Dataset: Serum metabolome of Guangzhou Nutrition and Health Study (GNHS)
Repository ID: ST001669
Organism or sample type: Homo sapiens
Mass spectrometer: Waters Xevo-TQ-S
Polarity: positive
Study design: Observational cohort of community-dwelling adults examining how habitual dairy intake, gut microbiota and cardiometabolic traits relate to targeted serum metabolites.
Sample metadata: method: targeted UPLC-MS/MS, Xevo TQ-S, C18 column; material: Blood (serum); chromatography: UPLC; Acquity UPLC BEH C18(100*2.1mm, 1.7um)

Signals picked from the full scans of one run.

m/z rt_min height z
345.000 4.77 1.6e6 -
340.000 4.80 2.6e6 -
131.900 4.97 1.4e4 -
481.100 5.00 6.6e3 -
532.200 5.01 8.7e4 -
345.000 5.09 6.5e3 -
532.200 5.18 6.6e4 -
345.000 5.19 6.9e3 -
340.000 5.20 9.7e3 -
340.000 5.27 6.0e3 -
